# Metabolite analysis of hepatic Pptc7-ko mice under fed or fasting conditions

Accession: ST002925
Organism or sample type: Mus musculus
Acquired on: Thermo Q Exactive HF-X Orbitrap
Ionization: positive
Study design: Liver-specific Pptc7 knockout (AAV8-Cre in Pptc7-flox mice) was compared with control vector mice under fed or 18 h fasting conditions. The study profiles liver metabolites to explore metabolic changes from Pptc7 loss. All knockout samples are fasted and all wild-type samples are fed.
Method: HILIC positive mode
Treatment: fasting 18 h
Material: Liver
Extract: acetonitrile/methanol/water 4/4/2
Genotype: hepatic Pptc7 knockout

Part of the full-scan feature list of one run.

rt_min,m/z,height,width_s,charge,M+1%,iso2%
10.84,316.8054,4.0e5,5,-,-,-
10.84,319.5847,4.0e5,5,-,-,-
10.85,766.5156,5.8e5,4,1,72,-
10.85,699.1149,5.0e5,3,-,-,-
10.85,87.0557,4.8e5,5,-,-,-
10.85,874.1441,4.1e5,4,-,-,-
10.86,187.1075,4.2e6,6,1,11,-
10.86,97.0287,2.5e6,4,-,-,-
10.86,809.0107,1.8e6,3,1,25,-
10.86,426.9909,1.4e6,6,1,15,-
10.86,148.1772,1.3e6,5,-,-,-
10.86,642.0935,9.4e5,3,-,-,-
10.86,567.0612,5.6e5,4,-,-,-
10.86,270.0636,4.9e5,4,-,-,-
10.86,605.0172,4.3e5,4,-,-,-
10.86,307.0321,4.2e5,3,-,-,-
10.86,278.1229,4.0e5,4,-,-,-
10.87,552.0620,2.9e6,4,1,18,-
10.87,175.0824,1.7e6,5,-,-,-
10.87,144.1018,1.6e6,7,1,10,-
10.87,247.1285,7.3e5,6,-,-,-
10.87,331.1857,5.7e5,6,-,-,-
10.88,85.0289,1.0e6,6,-,-,-
10.88,810.5053,9.1e5,6,1,36,-
10.88,672.1037,4.1e5,5,-,-,-
10.89,100.0873,1.7e6,3,-,-,-
10.89,149.0574,1.7e6,5,-,-,-
10.89,125.0710,9.3e5,6,-,-,-
10.89,80.0500,8.7e5,6,-,-,-
10.89,131.0338,7.7e5,6,-,-,-
10.89,172.0602,4.6e5,5,-,-,-
10.89,154.1336,3.4e6,5,1,11,-
10.89,249.1077,1.8e6,5,-,-,-
10.89,189.0867,1.3e6,7,-,-,-
10.89,95.0608,8.9e5,7,-,-,-
10.89,226.0373,5.3e5,5,-,-,-
10.89,304.1611,4.9e5,5,-,-,-
10.89,337.0791,4.7e5,3,-,-,-
10.89,328.1386,4.5e5,5,-,-,-
10.89,324.0586,4.3e5,3,-,-,-
10.89,294.1366,3.5e5,4,-,-,-
10.90,291.1545,2.0e6,6,1,14,-
10.90,260.1601,1.2e6,5,-,-,-
10.90,172.0713,9.6e5,4,-,-,-
10.90,99.0556,6.1e5,6,-,-,-
10.90,313.1500,5.5e5,5,-,-,-
10.90,700.0992,5.2e5,4,1,32,-
10.90,256.0923,4.7e5,5,-,-,-
10.90,428.0353,4.0e5,3,-,-,-
10.90,396.1399,3.7e5,4,-,-,-
10.92,332.5612,1.4e6,4,2,27,-
10.92,524.0571,7.6e5,5,1,21,-
10.92,564.0498,7.6e5,3,-,-,-
10.92,374.1287,7.0e5,3,-,-,-
10.92,74.0242,6.1e5,5,-,-,-
10.92,231.0974,4.0e5,16,-,-,-
10.92,379.1526,3.7e5,4,-,-,-
10.92,212.0948,3.3e6,10,1,11,6
10.92,234.0870,3.0e6,5,1,13,-
10.92,542.0678,2.0e6,3,1,17,-
10.92,403.1317,1.4e6,4,1,14,-
10.92,120.0656,1.1e6,12,-,-,-
10.92,257.0892,1.1e6,4,-,-,-
10.92,362.1022,3.6e5,2,-,-,-
10.92,109.0762,3.6e5,18,-,-,-
10.93,76.0762,1.1e6,6,-,-,-
10.93,90.0554,1.0e6,9,-,-,-
10.93,320.1697,6.5e5,5,-,-,-
10.93,70.0293,3.4e5,5,-,-,-
10.94,88.0761,2.8e6,9,-,-,-
10.94,112.1123,1.2e6,5,-,-,-
10.94,276.1187,4.9e5,5,-,-,-
10.94,145.0607,3.5e5,6,-,-,-
10.94,182.0810,3.4e5,7,-,-,-
10.95,441.1545,2.9e6,4,1,19,-
10.95,160.1078,1.6e6,5,-,-,-
10.96,148.0966,1.7e6,10,-,-,-
10.96,559.1573,1.3e6,5,1,27,-
10.96,298.0962,9.9e5,6,-,-,-
10.96,335.0728,9.2e5,5,-,-,-
10.96,260.0527,7.1e5,5,-,-,-
10.96,235.1365,5.1e5,6,-,-,-
10.96,392.1482,4.8e5,5,-,-,-
10.96,97.0287,4.8e5,4,-,-,-
10.96,351.0587,4.7e5,4,-,-,-
10.96,669.0824,4.0e5,4,-,-,-
10.96,214.1182,3.3e5,5,-,-,-
10.97,130.0862,1.6e6,8,1,8,-
10.97,137.0587,4.8e5,7,-,-,-
10.98,347.6428,7.1e5,4,-,-,-
10.98,349.6709,5.1e5,4,-,-,-
10.99,353.1114,3.7e6,4,1,10,5
10.99,219.0972,2.4e6,5,-,-,-
10.99,717.1140,2.0e6,5,1,33,-
10.99,755.0984,5.3e5,4,-,-,-
10.99,323.1438,5.3e5,5,-,-,-
10.99,345.0701,4.0e5,5,-,-,-
10.99,346.0548,3.9e5,6,-,-,-
11.00,266.0879,2.4e6,6,1,10,-
11.00,258.1094,1.1e6,7,1,11,-
11.00,243.1448,8.1e5,4,-,-,-
11.00,386.0258,6.0e5,6,-,-,-
11.00,346.4841,5.8e5,5,-,-,-
11.00,351.0956,5.6e5,4,-,-,-
11.00,190.1071,3.8e5,6,-,-,-
11.01,124.0870,3.1e6,14,1,8,-
11.01,231.0682,1.7e6,4,-,-,-
11.01,171.0954,1.5e6,13,1,16,-
11.01,401.2136,1.5e6,9,1,17,-
11.01,101.0713,1.0e6,12,-,-,-
11.01,230.2474,6.0e5,18,1,18,-
11.01,107.0494,4.4e5,4,-,-,-
11.01,219.1336,4.2e5,4,-,-,-
11.01,120.0809,3.7e5,20,-,-,-
11.01,132.0657,3.4e5,12,-,-,-
11.02,106.0865,3.0e6,8,-,-,-
11.02,100.0873,2.7e6,8,-,-,-
11.02,157.0606,2.5e6,9,1,7,-
11.02,262.1282,2.0e6,5,1,11,-
11.02,164.0915,1.9e6,4,1,7,-
11.02,178.1070,9.4e5,13,1,12,-
11.02,196.0966,7.0e5,6,-,-,-
11.02,150.0582,5.1e5,3,-,-,-
11.02,133.0317,4.5e5,4,-,-,-
11.02,448.0292,4.3e5,3,-,-,-
11.02,724.5054,4.1e5,4,1,53,-
11.03,88.0761,3.7e6,9,1,6,-
11.03,131.0815,3.4e6,8,-,-,-
11.03,637.1347,4.7e5,7,-,-,-
11.03,146.0811,4.2e5,6,-,-,-
11.03,152.0705,3.9e5,11,-,-,-
11.03,168.0765,3.7e5,13,-,-,-
11.03,360.1875,3.5e5,4,-,-,-
11.03,96.0448,3.4e5,19,-,-,-
11.04,306.1290,4.1e6,4,1,13,-
11.04,504.0243,2.9e6,3,1,23,-
11.04,134.1174,1.6e6,20,-,-,-
11.04,144.9820,1.5e6,5,-,-,-
11.04,186.0871,1.4e6,3,-,-,-
11.04,345.1052,1.1e6,4,-,-,-
11.04,708.5105,9.5e5,4,1,47,-
11.04,347.1800,8.2e5,4,-,-,-
11.04,266.1230,7.1e5,4,-,-,-
11.04,292.1386,6.4e5,3,-,-,-
11.04,460.2685,6.2e5,4,-,-,-
11.04,146.9802,5.8e5,6,-,-,-
11.04,227.1023,5.6e5,5,-,-,-
11.04,213.1230,5.3e5,8,-,-,-
11.04,394.1273,5.2e5,4,-,-,-
11.04,468.0193,5.0e5,3,-,-,-
11.04,309.1286,5.0e5,19,-,-,-
11.04,229.1180,4.0e5,12,-,-,-
11.04,582.0017,3.4e5,4,-,-,-
11.04,328.1388,3.3e5,5,-,-,-
11.04,415.2107,3.3e5,12,-,-,-
11.05,631.1486,3.2e6,3,1,20,5
11.05,332.1449,1.5e6,3,-,-,-
11.05,288.2528,9.7e5,12,1,19,-
11.05,653.1309,6.9e5,3,-,-,-
11.05,155.0813,5.3e5,4,-,-,-
11.05,288.1439,4.5e5,6,-,-,-
11.05,183.9648,4.1e5,5,-,-,-
11.05,69.0453,4.0e5,13,-,-,-
11.05,993.2227,3.5e5,4,-,-,-
11.06,324.0586,4.1e6,3,1,11,-
11.06,112.0507,2.1e6,3,-,-,-
11.06,347.1552,1.2e6,5,1,19,-
11.06,273.0842,6.2e5,4,-,-,-
11.06,330.1906,5.3e5,8,-,-,-
11.06,346.0404,5.1e5,3,-,-,-
11.07,824.5208,1.5e6,4,1,55,11
11.07,538.0828,6.7e5,4,-,-,-
11.08,184.0578,2.1e6,5,1,6,-
11.08,240.0530,7.9e5,4,-,-,-
11.09,85.0287,3.2e5,4,-,-,-
11.10,185.0918,3.3e6,5,-,-,-
11.10,346.1852,3.1e6,6,1,15,-
11.10,412.1627,3.0e6,5,1,16,-
11.10,376.1958,2.3e6,5,1,17,-
11.10,332.2062,1.9e6,6,1,18,-
11.10,752.4996,9.0e5,4,1,51,-
11.10,236.1490,8.7e5,5,-,-,-
11.10,202.1070,5.8e5,4,-,-,-
11.10,382.1517,5.8e5,5,-,-,-
11.10,216.0628,5.1e5,5,-,-,-
11.10,361.1958,4.2e5,3,-,-,-
11.10,490.1399,4.0e5,4,-,-,-
11.10,200.1028,3.3e5,5,-,-,-
11.11,113.0711,1.8e6,4,-,-,-
11.11,163.0731,1.2e6,5,-,-,-
11.11,70.0657,1.1e6,6,-,-,-
11.11,190.1436,6.0e5,5,-,-,-
11.11,72.0450,6.0e5,4,-,-,-
11.11,157.0740,5.6e5,3,-,-,-
11.11,145.0494,5.4e5,5,-,-,-
11.11,227.1246,5.4e5,5,-,-,-
11.11,361.1826,4.8e5,3,-,-,-
11.11,241.0491,4.6e5,5,-,-,-
11.11,206.0397,4.2e5,3,-,-,-
11.11,313.0633,3.5e5,3,-,-,-
